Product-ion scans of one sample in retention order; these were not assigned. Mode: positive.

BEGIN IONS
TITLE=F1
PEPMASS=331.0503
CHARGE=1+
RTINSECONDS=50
331.051 100
287.054 50
225.054 37
243.065 36
305.064 22
269.044 18
56.965 15
199.079 11
169.009 8
261.079 6
217.089 6
164.025 6
141.013 6
200.026 6
201.036 5
288.060 5
125.108 5
244.072 2
181.066 2
308.904 2
172.030 2
182.035 2
142.019 2
201.056 2
160.029 2
226.060 2
144.035 2
231.071 2
190.040 2
197.061 2
192.112 2
208.016 2
199.043 2
171.046 2
130.019 2
228.278 1
END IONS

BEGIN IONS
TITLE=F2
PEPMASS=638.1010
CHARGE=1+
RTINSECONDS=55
160.060 100
293.097 62
132.066 34
161.065 5
294.104 4
474.676 3
END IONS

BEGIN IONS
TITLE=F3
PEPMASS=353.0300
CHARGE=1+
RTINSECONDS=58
353.029 100
311.034 56
267.046 40
251.008 36
215.090 29
134.999 27
197.079 25
337.018 22
285.060 20
293.026 16
265.052 8
123.983 8
309.041 8
96.958 8
141.999 7
170.844 6
114.057 6
156.015 5
201.013 5
77.975 5
END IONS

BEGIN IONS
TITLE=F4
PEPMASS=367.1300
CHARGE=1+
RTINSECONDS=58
321.121 100
264.987 21
324.001 18
322.124 15
217.078 10
239.010 9
247.089 7
265.099 4
251.981 3
196.977 2
323.127 2
222.956 2
235.087 2
280.015 2
END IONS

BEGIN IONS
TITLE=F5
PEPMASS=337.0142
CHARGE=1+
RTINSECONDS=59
267.045 100
215.090 91
311.035 60
197.076 57
141.998 53
204.027 30
116.967 29
317.059 24
195.027 23
293.029 22
232.041 20
132.004 19
266.988 12
285.058 11
206.025 11
70.066 10
268.050 10
249.038 10
153.999 10
312.039 10
248.976 9
156.015 9
280.063 8
216.091 8
279.058 7
166.088 7
185.014 7
315.889 7
263.060 7
220.042 6
198.081 6
183.028 6
51.983 6
198.777 6
59.916 4
END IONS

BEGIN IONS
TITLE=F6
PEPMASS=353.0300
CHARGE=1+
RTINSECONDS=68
353.029 100
267.045 52
311.036 49
251.012 43
135.000 35
337.019 31
215.089 26
309.040 21
293.029 13
265.051 11
96.958 9
197.078 9
249.037 9
309.009 8
270.992 8
123.983 8
167.974 7
308.906 7
274.796 7
222.976 6
152.020 6
163.130 6
END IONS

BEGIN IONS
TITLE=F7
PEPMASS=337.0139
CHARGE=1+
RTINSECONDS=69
267.045 100
215.090 97
141.998 50
311.034 49
197.079 48
70.066 32
116.967 24
156.015 18
195.026 14
293.026 13
268.049 13
285.058 13
279.058 13
216.091 13
317.059 11
312.039 10
249.037 10
153.998 8
315.888 8
204.027 8
241.067 7
325.714 6
139.983 6
98.890 6
137.913 6
END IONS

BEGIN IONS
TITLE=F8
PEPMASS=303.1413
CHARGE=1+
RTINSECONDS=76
303.140 100
263.905 18
175.036 10
281.917 3
230.107 2
70.065 2
253.882 2
102.092 2
111.118 2
84.960 2
95.079 1
END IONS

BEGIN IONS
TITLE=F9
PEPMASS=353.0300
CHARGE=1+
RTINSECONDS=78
353.027 100
311.034 50
267.048 41
251.011 39
215.090 28
309.040 24
134.998 17
123.983 13
337.018 12
265.050 10
308.902 9
78.113 8
82.866 7
END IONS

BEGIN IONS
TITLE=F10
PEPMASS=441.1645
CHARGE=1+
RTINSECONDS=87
395.159 100
396.162 23
321.121 14
217.078 4
247.088 4
265.100 3
395.085 3
397.168 3
322.130 2
END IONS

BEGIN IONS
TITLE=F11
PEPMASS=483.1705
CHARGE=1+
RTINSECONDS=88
483.168 100
387.185 11
395.161 7
315.680 6
423.465 5
265.872 5
149.100 4
57.023 4
END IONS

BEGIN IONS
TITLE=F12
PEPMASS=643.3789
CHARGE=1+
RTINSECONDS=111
102.091 100
260.116 21
643.381 18
123.118 17
385.275 5
202.109 4
84.081 4
342.197 4
128.108 3
81.071 3
229.135 3
140.856 3
203.122 3
180.913 2
68.983 2
85.969 2
END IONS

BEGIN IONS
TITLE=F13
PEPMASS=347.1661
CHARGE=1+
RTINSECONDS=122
347.166 100
273.122 19
315.133 16
329.148 5
255.112 5
316.136 4
287.138 3
274.133 3
274.110 3
112.100 3
228.102 2
227.121 2
303.027 2
330.157 1
113.103 1
315.098 1
256.120 1
70.066 1
END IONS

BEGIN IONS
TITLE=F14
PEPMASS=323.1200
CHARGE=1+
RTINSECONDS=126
323.122 100
287.145 1
265.985 1
72.082 1
END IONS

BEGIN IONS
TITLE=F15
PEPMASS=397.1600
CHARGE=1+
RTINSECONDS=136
397.160 100
361.183 4
362.186 1
113.022 1
END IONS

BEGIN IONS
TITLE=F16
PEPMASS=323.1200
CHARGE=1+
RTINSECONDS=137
323.122 100
287.145 3
72.081 1
182.083 1
END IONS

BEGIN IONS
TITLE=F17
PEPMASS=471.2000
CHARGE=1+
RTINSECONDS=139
471.197 100
435.220 6
436.224 1
113.022 1
END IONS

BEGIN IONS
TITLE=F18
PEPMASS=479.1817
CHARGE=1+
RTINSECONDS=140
479.183 100
86.097 2
375.443 2
398.377 2
350.935 2
END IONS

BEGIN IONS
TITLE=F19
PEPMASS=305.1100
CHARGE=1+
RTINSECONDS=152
305.111 100
241.099 6
263.907 5
240.914 4
81.070 4
120.082 3
90.977 3
END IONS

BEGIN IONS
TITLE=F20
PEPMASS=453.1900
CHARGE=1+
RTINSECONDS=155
453.186 100
70.066 4
413.272 4
264.849 2
125.096 2
84.045 2
131.916 2
END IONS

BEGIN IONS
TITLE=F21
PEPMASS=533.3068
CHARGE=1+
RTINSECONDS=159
102.091 100
533.308 20
123.118 12
81.070 3
84.081 3
184.171 3
103.095 2
128.108 2
180.008 2
86.097 2
END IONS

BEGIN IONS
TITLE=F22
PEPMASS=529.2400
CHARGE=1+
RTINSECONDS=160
529.240 100
510.300 24
511.296 6
493.271 6
412.328 5
89.061 4
241.772 4
59.976 3
63.074 3
END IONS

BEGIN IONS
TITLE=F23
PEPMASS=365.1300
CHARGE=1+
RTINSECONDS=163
365.133 100
86.097 12
299.999 5
315.259 4
86.092 4
61.889 4
57.033 4
59.961 3
END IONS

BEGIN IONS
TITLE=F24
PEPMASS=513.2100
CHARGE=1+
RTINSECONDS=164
513.207 100
477.229 6
478.243 2
301.126 1
116.071 1
END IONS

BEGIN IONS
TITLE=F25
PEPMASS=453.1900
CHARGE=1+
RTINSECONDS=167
453.186 100
417.209 6
418.221 1
113.022 1
END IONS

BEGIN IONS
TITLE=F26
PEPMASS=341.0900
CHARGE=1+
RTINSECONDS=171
341.088 100
99.081 5
328.089 5
64.920 4
89.061 4
58.066 4
END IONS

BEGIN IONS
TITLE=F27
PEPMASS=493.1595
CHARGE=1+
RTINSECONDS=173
493.158 100
86.097 5
113.842 4
110.061 4
76.930 4
70.066 3
END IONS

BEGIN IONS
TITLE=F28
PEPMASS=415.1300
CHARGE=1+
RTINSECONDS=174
415.126 100
379.149 5
271.156 1
375.856 1
END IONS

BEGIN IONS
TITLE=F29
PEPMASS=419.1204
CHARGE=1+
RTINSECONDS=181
419.121 100
227.096 13
170.029 12
172.025 12
228.087 6
171.032 6
226.092 6
140.962 3
182.190 3
331.337 3
94.993 3
END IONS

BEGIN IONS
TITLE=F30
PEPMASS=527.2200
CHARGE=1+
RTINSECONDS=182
527.222 100
102.092 8
458.556 6
198.053 6
130.168 6
187.064 6
151.905 5
272.051 5
END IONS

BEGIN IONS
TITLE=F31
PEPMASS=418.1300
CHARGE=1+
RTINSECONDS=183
418.126 100
226.089 68
170.027 65
227.093 25
180.085 9
381.152 6
246.045 6
171.031 6
299.141 4
228.090 4
321.129 3
247.053 3
109.927 3
71.086 3
282.007 3
99.982 3
139.008 3
70.066 3
115.018 2
END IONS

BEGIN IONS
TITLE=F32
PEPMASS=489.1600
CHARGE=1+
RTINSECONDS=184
489.163 100
453.185 6
345.190 3
455.190 2
454.194 1
361.188 1
183.102 1
END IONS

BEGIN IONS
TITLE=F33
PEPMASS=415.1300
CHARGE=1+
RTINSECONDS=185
415.126 100
379.150 4
170.029 2
226.089 2
271.151 1
347.862 1
380.158 1
375.858 1
181.088 1
381.150 1
END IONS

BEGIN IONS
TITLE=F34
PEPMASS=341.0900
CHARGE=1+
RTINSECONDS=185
341.089 100
58.066 8
123.118 6
81.070 6
143.018 4
END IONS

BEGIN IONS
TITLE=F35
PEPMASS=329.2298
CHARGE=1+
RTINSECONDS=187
329.228 100
243.069 5
210.187 5
287.057 3
140.966 2
101.924 2
202.111 2
81.071 2
END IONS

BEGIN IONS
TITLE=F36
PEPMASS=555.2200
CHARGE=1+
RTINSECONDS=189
555.216 100
399.151 7
237.762 7
198.121 6
69.066 5
END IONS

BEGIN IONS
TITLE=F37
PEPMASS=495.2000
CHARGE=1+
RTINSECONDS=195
495.196 100
303.137 22
285.127 8
299.142 6
459.225 5
243.114 5
185.946 4
184.077 4
358.423 4
475.352 4
317.909 4
99.951 3
74.006 3
81.951 3
58.009 3
END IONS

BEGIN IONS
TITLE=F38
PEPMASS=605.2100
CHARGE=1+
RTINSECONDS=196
605.208 100
99.081 5
398.236 5
422.374 4
97.985 4
53.902 3
END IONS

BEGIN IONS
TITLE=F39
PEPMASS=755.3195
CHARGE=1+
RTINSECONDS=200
209.117 100
135.081 65
210.121 50
136.084 21
211.126 8
209.090 4
102.092 2
137.089 2
END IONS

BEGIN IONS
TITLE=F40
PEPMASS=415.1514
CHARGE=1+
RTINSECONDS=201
415.148 100
341.105 33
226.092 13
131.003 8
170.029 7
208.078 7
342.114 5
149.014 5
225.046 4
99.081 4
272.742 4
305.125 4
399.668 3
100.984 3
163.962 3
END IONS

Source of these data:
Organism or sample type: Homo sapiens
MS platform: Q Exactive
Preparation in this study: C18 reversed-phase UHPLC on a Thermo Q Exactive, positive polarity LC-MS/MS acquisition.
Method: C18 RP-UHPLC, positive mode, Q Exactive
Material: blood plasma
Title: ONR HumanStudy
